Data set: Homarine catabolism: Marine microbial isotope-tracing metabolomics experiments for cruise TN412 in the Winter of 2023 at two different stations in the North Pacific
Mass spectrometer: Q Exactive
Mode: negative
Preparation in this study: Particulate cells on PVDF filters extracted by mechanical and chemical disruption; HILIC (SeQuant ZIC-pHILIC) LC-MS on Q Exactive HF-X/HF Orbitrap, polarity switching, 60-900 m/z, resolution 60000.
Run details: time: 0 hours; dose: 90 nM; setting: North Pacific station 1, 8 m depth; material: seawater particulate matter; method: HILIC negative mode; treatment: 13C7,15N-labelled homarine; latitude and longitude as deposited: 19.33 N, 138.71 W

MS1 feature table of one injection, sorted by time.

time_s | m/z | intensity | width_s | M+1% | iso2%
809 | 214.082 | 1.5e5 | 17 | - | -
809 | 114.933 | 4.3e4 | 17 | - | -
809 | 288.887 | 3.7e4 | 7 | - | -
809 | 134.972 | 2.3e4 | 7 | - | -
810 | 154.995 | 9.2e4 | 9 | - | -
810 | 146.024 | 4.4e4 | 25 | - | -
812 | 89.023 | 1.1e5 | 10 | - | -
812 | 61.036 | 7.7e4 | 52 | - | -
812 | 167.997 | 3.7e4 | 9 | - | -
813 | 215.074 | 2.0e5 | 113 | - | -
813 | 141.000 | 1.1e5 | 8 | - | -
813 | 212.017 | 6.9e4 | 60 | - | -
813 | 211.278 | 5.3e4 | 15 | - | -
813 | 212.876 | 4.9e4 | 27 | - | -
813 | 171.138 | 4.8e4 | 44 | - | -
813 | 148.112 | 4.6e4 | 23 | - | -
813 | 276.989 | 4.4e4 | 7 | - | -
813 | 224.930 | 3.1e4 | 11 | - | -
814 | 226.054 | 2.3e5 | 22 | - | -
814 | 210.059 | 1.9e5 | 15 | - | -
814 | 93.033 | 1.8e5 | 70 | - | -
814 | 112.998 | 1.1e5 | 18 | - | -
814 | 93.019 | 9.9e4 | 5 | - | -
814 | 112.014 | 9.9e4 | 6 | - | -
814 | 80.011 | 7.5e4 | 6 | - | -
814 | 68.024 | 7.1e4 | 9 | - | -
814 | 128.009 | 6.2e4 | 11 | - | -
814 | 394.851 | 6.1e4 | 35 | - | -
814 | 95.024 | 6.0e4 | 14 | - | -
814 | 212.132 | 5.4e4 | 109 | - | -
814 | 72.992 | 4.7e4 | 27 | - | -
814 | 87.019 | 3.0e4 | 14 | - | -
814 | 280.906 | 2.9e4 | 11 | - | -
815 | 157.123 | 1.4e5 | 224 | - | -
815 | 92.049 | 1.3e5 | 64 | - | -
815 | 154.959 | 3.4e4 | 25 | - | -
816 | 61.017 | 7.6e4 | 24 | - | -
816 | 283.638 | 5.6e4 | 219 | - | -
816 | 157.011 | 4.2e4 | 12 | - | -
816 | 86.024 | 4.0e4 | 9 | - | -
